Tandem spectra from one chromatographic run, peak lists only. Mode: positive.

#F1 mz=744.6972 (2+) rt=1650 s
59.060 8
60.056 6
60.081 14
91.998 3
95.085 3
105.070 51
117.070 9
122.096 6
131.085 11
145.101 6
355.299 13
367.298 4
382.311 9
384.325 78
386.341 100
399.338 5
400.358 3
401.352 34
403.367 27
667.609 8

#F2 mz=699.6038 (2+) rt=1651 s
95.085 6
105.070 85
109.101 6
117.070 17
122.096 15
131.085 30
143.085 9
145.101 11
157.101 8
171.116 9
187.148 8
215.179 8
355.299 13
382.310 39
384.326 100
399.336 31
400.317 10
400.362 28
401.353 42
417.347 16
663.583 14
681.589 6

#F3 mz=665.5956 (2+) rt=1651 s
83.085 5
100.112 99
117.138 22
364.357 24
366.372 23
381.383 100
383.399 97
384.326 3
647.644 69

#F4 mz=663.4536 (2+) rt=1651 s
57.070 6
91.998 4
100.112 32
117.138 9
214.666 3
235.015 3
266.325 3
327.075 4
357.274 4
364.356 19
381.383 62
383.141 23
436.456 5
439.203 49
484.875 4
495.265 100
551.328 32
558.547 3
607.389 12
645.627 22

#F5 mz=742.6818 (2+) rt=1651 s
58.065 99
74.096 21
91.428 8
100.112 7
105.070 50
120.876 7
131.086 16
228.235 8
250.312 7
267.858 8
324.982 8
355.299 13
379.363 8
384.326 61
386.341 100
401.353 49
403.368 21
414.374 10
525.375 10
578.786 8
639.787 8
708.642 8

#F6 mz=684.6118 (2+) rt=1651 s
100.112 27
101.116 12
105.070 48
106.073 8
117.070 22
131.086 27
132.089 8
145.101 9
355.299 13
356.302 13
366.364 8
368.301 7
381.383 10
382.386 31
383.390 39
384.325 66
384.392 13
385.329 100
386.343 15
401.352 26
402.356 32
648.638 42

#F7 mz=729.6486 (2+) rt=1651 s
95.085 7
105.070 62
117.070 23
122.096 8
131.085 32
145.101 15
159.117 6
173.132 5
187.148 7
201.164 7
355.298 18
356.300 6
367.297 6
383.330 12
384.325 100
385.331 20
386.341 40
401.352 44
402.355 10
403.368 8
412.357 71
429.383 29

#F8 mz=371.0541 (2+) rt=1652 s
57.070 5
71.085 6
101.059 12
111.044 13
116.968 45
118.983 4
129.054 22
147.065 11
184.856 4
195.036 100
268.949 8
310.997 6
325.327 4
329.007 3

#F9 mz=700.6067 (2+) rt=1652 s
55.018 13
95.085 9
105.070 100
106.073 9
117.070 10
122.096 25
131.085 27
143.016 14
143.085 9
304.431 9
356.300 11
382.308 13
383.106 8
383.314 18
384.326 52
385.328 48
386.341 50
399.335 11
401.354 24
402.355 17
418.345 9
551.907 8

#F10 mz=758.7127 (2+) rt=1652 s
58.065 9
71.205 3
74.096 100
105.070 34
109.520 3
115.948 4
117.070 10
131.086 8
207.006 4
215.251 3
235.239 3
355.297 7
384.325 60
386.339 13
401.352 27
403.370 5
414.373 64
431.400 11
662.923 4
670.549 4
695.642 5

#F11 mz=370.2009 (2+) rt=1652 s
59.049 1
70.065 3
84.081 7
86.060 4
107.049 3
110.060 1
121.065 2
126.091 2
133.064 2
145.065 2
176.796 1
198.185 3
199.189 3
214.780 1
216.215 1
222.112 2
236.325 1
324.325 2
325.329 9
328.154 9
352.190 2
370.201 100

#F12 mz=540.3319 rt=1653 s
89.082 92
125.097 97
214.843 100
217.860 92

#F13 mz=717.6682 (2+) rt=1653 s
105.070 100
106.073 8
117.070 16
122.096 22
131.085 24
145.101 11
159.117 6
355.299 12
358.309 7
372.325 24
382.309 21
384.325 91
385.329 28
386.341 22
387.345 29
399.337 20
400.322 16
401.352 33
402.354 12
404.370 8
417.346 33
663.577 8

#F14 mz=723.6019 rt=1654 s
51.973 2
57.910 1
59.049 5
59.060 5
62.090 2
62.988 2
64.936 2
91.991 4
192.773 2
253.012 2
395.351 2
673.844 2
723.600 100

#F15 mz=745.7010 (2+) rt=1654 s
60.056 5
60.081 11
95.085 5
105.070 39
106.073 6
117.070 12
122.096 7
131.086 16
145.101 7
355.299 12
367.300 5
384.275 5
384.325 100
385.329 28
386.341 33
387.344 43
401.353 54
402.355 11
403.368 9
404.371 8
665.598 17
668.616 6

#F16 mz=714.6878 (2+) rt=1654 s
105.070 73
106.073 5
117.070 6
122.096 9
131.086 7
355.300 3
358.309 4
384.325 22
385.329 17
386.341 100
387.345 6
401.354 5
402.356 6
403.368 16
414.373 32
415.376 32
432.402 5

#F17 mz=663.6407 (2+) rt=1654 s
57.070 9
100.112 35
117.139 9
131.617 4
259.289 3
273.212 4
327.078 6
358.684 4
364.355 20
381.383 76
383.139 20
383.398 4
439.202 56
495.265 100
551.326 48
607.387 8
645.629 26

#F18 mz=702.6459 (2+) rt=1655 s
105.070 38
106.073 6
117.070 20
118.073 3
122.096 5
131.086 24
132.089 7
143.085 4
145.101 10
159.117 4
173.132 4
187.148 5
355.299 12
356.303 13
358.310 12
368.304 6
384.326 75
385.329 100
401.352 36
402.356 46
666.599 10

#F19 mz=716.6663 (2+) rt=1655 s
105.070 51
109.101 3
117.070 9
122.096 8
131.085 11
145.101 4
355.299 8
358.310 20
367.300 4
372.325 5
375.337 4
384.325 65
386.341 100
387.343 6
388.350 4
401.352 32
403.368 24
667.611 6

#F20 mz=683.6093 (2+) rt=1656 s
100.112 52
101.115 15
105.070 34
117.070 17
117.138 10
118.142 4
122.096 5
131.085 20
145.101 9
173.132 4
355.299 16
364.355 7
365.360 18
366.362 9
367.300 8
381.383 34
382.387 75
383.390 51
384.326 100
386.342 7
401.353 30
647.635 80

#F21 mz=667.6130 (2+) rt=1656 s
81.070 5
100.112 50
101.115 13
105.070 88
117.070 15
117.138 11
122.096 6
131.086 16
355.299 8
365.359 6
366.365 6
367.373 10
381.384 19
382.386 35
383.394 31
384.326 51
384.401 32
385.406 26
386.341 100
401.350 8
403.367 9
649.652 40

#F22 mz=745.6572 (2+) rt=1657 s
59.049 4
60.081 11
91.991 5
105.070 41
106.073 7
117.070 13
122.096 5
131.086 14
145.101 7
355.300 14
384.276 5
384.326 100
385.329 30
386.341 35
387.345 47
401.302 5
401.352 60
402.355 12
403.367 9
404.369 10
665.599 19
668.615 9

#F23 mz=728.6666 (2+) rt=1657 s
53.049 4
58.066 5
72.649 4
83.086 4
95.085 6
103.311 5
105.070 34
117.070 12
122.096 9
131.086 16
145.102 8
271.581 5
355.299 19
367.300 6
382.387 7
384.326 100
386.342 47
401.352 51
406.343 5
434.524 6
647.634 7
665.596 12

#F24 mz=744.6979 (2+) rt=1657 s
58.065 4
59.060 9
60.056 6
60.081 13
91.992 3
105.070 47
117.070 11
122.096 6
131.085 10
145.101 4
355.299 7
367.297 4
382.309 5
384.326 68
386.341 100
399.337 4
401.353 30
403.368 26
414.372 4
663.585 4
667.611 8

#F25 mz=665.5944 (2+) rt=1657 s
83.085 5
100.112 94
117.138 21
364.357 24
366.373 23
381.383 100
383.399 100
384.326 5
647.644 69

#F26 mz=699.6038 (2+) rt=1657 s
97.101 6
105.070 89
117.070 24
122.096 26
131.086 24
143.086 8
145.101 12
157.101 6
173.133 7
183.117 7
187.149 6
355.299 14
365.283 9
367.299 8
382.310 41
384.325 100
399.337 39
400.317 14
400.364 26
401.352 41
417.348 16
663.582 13

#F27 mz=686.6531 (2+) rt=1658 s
95.085 3
105.070 77
106.073 16
117.070 10
122.096 9
131.085 14
132.089 3
145.101 5
355.301 5
356.302 8
384.326 36
385.329 54
386.341 84
387.345 100
401.353 11
402.356 14
403.368 14
404.371 17

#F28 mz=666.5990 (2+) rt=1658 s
83.085 5
100.112 100
101.115 16
117.138 22
364.357 11
365.359 17
366.371 12
367.376 17
381.383 49
382.386 69
383.399 47
384.402 68
385.326 3
648.647 76

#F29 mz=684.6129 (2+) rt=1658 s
100.112 32
101.115 14
105.070 64
106.073 7
117.070 26
131.085 35
132.089 9
145.101 15
355.295 17
356.302 11
365.360 8
366.364 7
381.383 8
382.387 42
383.391 38
384.326 93
384.393 19
385.329 100
386.340 22
401.355 25
402.355 34
648.639 48

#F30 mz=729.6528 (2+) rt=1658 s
81.070 5
105.070 64
117.070 27
122.096 6
131.085 31
145.101 12
187.148 8
201.164 5
215.178 6
355.299 15
367.299 8
383.330 8
384.325 100
385.327 16
386.341 33
387.344 5
401.352 54
402.356 8
403.370 6
412.357 67
429.383 32
693.624 9

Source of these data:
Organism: Homo sapiens
MS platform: Thermo Q Exactive Orbitrap
Time: 24 hours
Material: lung cancer cells
Strain: A549
Method: reversed phase C30, positive mode
Genotype: wild type
Sample: treatment: 10pc FBS and [U-13C6] glucose
Data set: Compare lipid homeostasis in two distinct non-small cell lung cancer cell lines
